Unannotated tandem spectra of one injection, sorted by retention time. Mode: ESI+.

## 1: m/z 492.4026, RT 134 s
strong (>30%): 251.0473 307.1090 363.1722 419.2338 439.3599 475.3007 475.3837
medium (5-30%): 163.0136 191.1873 223.1734 251.1978 251.2107 295.1847 295.2005 297.2726 347.2898 355.2892 369.0247 397.0956 415.3603 457.3735 475.2008

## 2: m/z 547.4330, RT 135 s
strong (>30%): 488.2853 547.4260
medium (5-30%): 59.0623 104.1078 146.9828 342.3098 487.2755 487.3036
weak (<5%): 263.1314 341.3074 443.3189 444.2618 487.2159

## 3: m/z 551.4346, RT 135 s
strong (>30%): 295.1961 534.2938 551.4365
medium (5-30%): 119.0869 120.0868 235.1536 238.1700 400.2137 491.1981
weak (<5%): 59.0634 133.0665 184.0745 237.1691 279.1232 309.1302 313.2058 399.2148 414.1903 436.1641 491.2419 491.2907 491.3212

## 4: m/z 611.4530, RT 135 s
strong (>30%): 295.1962 524.3750 551.4345
medium (5-30%): 184.0719 280.2386 404.3598 558.4548 576.4727 594.4796
weak (<5%): 279.2433 313.2083 355.2186 355.2547 431.0987 491.1546 491.3068 551.1720 553.2582 553.3096 558.4774

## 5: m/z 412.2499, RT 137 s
strong (>30%): 100.1132
medium (5-30%): 83.0856

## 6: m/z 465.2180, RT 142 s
strong (>30%): 220.1259 235.1479 331.1430
medium (5-30%): 119.0888 131.0861 223.1512 234.1361 235.1713 237.1677 251.1346 465.2178
weak (<5%): 361.2130

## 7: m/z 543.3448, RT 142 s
strong (>30%): 543.3452
medium (5-30%): 104.1073 483.1966 506.3596 513.8115
weak (<5%): 59.0639 86.0987 162.9455 184.0726 240.0971 245.1551 321.2419 323.2240 341.2991 447.2147 447.2669 459.2163 490.4369 503.2560 504.8221 506.2812 506.3898

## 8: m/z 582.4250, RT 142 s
strong (>30%): 524.3720
medium (5-30%): 184.0730 506.3614 582.4240
weak (<5%): 104.1086

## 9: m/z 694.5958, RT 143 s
strong (>30%): 579.5399 634.4406 694.5977
medium (5-30%): 100.1113 184.0717
weak (<5%): 253.2561 279.2364 307.2695 321.2032 510.3566 577.4766 633.4564 634.3992 636.4282 656.4182

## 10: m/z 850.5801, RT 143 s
strong (>30%): 546.3528 850.5895
medium (5-30%): 465.2369 487.2803 568.3334

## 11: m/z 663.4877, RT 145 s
strong (>30%): 321.2104 603.4647
medium (5-30%): 381.2318

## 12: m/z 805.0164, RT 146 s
strong (>30%): 805.0271
medium (5-30%): 146.9854 459.2151 459.2382 491.7964 500.7941 506.3701 522.2474 522.3056 522.3259 546.3488 685.4561 745.4609
weak (<5%): 104.1093 520.2672 521.2770 524.3799 745.4943 745.5213

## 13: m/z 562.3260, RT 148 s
strong (>30%): 562.3224
medium (5-30%): 503.2561 545.2906
weak (<5%): 59.0641 60.0660 88.1180 104.1088 119.0880 133.0977 133.1072 244.9944 263.1307 322.2605 377.0790 411.2175 433.1587 502.1288 502.1716 502.2062 504.2801 545.2278 545.3983

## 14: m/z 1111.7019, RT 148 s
strong (>30%): 546.3536
medium (5-30%): 474.3653 475.3788 737.3984
weak (<5%): 473.3576 475.3270 487.2643 637.2958 659.2947 660.2967 736.3958 736.4131 737.4220

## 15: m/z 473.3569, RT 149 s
strong (>30%): 473.3553
medium (5-30%): 59.0613 59.0681
weak (<5%): 175.0264

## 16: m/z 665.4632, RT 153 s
strong (>30%): 665.4661
medium (5-30%): 100.1129 347.3181 532.2819 553.2532 555.2601 581.2369 637.3069 638.2952 638.3185
weak (<5%): 83.0871 184.0737 322.2195 344.3082 345.3041 345.3264 443.2787 446.1588 447.1789 561.2294 605.3320 637.3375

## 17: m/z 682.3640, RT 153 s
strong (>30%): 682.3637
medium (5-30%): 581.2443 637.3060
weak (<5%): 337.0235 393.0840 469.1105 525.1815

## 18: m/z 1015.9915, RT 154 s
strong (>30%): 659.2870 736.4145 1015.9916
medium (5-30%): 660.2866
weak (<5%): 100.1096 637.2983 638.3107 640.3179

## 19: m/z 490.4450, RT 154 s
strong (>30%): 490.4494
medium (5-30%): 100.1133 309.2089 310.2151 455.3394
weak (<5%): 55.0555 83.0862 83.0922 309.1918 370.2242

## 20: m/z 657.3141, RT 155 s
strong (>30%): 584.2519 640.3162
medium (5-30%): 528.1898 581.2449 582.2477 583.2493 637.3068 638.3120 639.3081
weak (<5%): 525.1904 526.1835 527.1876 654.3401

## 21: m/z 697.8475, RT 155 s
strong (>30%): 581.2446 637.3040 638.3086 659.2867
medium (5-30%): 525.1787 582.2466
weak (<5%): 100.1126 393.0892 469.1193 697.8420

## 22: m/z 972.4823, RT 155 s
strong (>30%): 637.3060
medium (5-30%): 581.2433 654.3317 972.4812
weak (<5%): 525.1793 638.3071

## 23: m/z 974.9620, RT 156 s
strong (>30%): 637.3076 659.2859 974.9533
medium (5-30%): 581.2470 638.3103 639.3041 654.3317
weak (<5%): 640.3094 656.3451 966.4438

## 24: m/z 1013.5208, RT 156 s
strong (>30%): 637.3063 736.4121 1013.5181
medium (5-30%): 581.2431 654.3332 974.9150
weak (<5%): 100.1127 737.4254

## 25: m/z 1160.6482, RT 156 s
strong (>30%): 630.3767
medium (5-30%): 524.3735 531.2797 659.2868 1160.6458
weak (<5%): 397.1942

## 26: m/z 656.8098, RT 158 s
strong (>30%): 583.2469 637.3014 639.3110
medium (5-30%): 527.1852 581.2415 582.2461 640.3154 656.8082
weak (<5%): 525.1793 526.1852 638.3064 654.3307

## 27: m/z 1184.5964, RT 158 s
strong (>30%): 531.2731 1184.5983
medium (5-30%): 397.2022 548.2991 637.3018
weak (<5%): 119.0864 411.1822 654.3336

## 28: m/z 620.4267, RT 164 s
strong (>30%): 88.1134 533.2809
medium (5-30%): 88.0776 89.0810 89.1157 119.0866 120.0894 264.1315 308.1199 377.0910 397.2018 398.2085 399.2083 433.1566 531.2824 532.2774
weak (<5%): 133.0637 263.1269 339.2452 412.1890 479.3672 603.3322

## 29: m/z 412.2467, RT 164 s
strong (>30%): 100.1139 412.2481
medium (5-30%): 83.0854 133.0650
weak (<5%): 55.0590 134.0676 278.1114 325.2813

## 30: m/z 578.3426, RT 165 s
strong (>30%): 533.2796 578.3410
medium (5-30%): 119.0869 120.0888 398.2063 399.2054 412.1827 479.2014 532.2783
weak (<5%): 134.0663 135.0758 236.1607 245.1182 263.1291 264.1251 265.1307 534.2061

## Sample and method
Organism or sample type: Homo sapiens
This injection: method: reversed-phase LC-MS, positive mode, QTOF; treatment: rest; material: plasma; clinical group: scleroderma, high risk, normal pulmonary pressures
Data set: Metabolomics Workbench ST000763 - GNPS - Untargeted metabolomics and lipidomics of scleroderma PAH discovery cohort
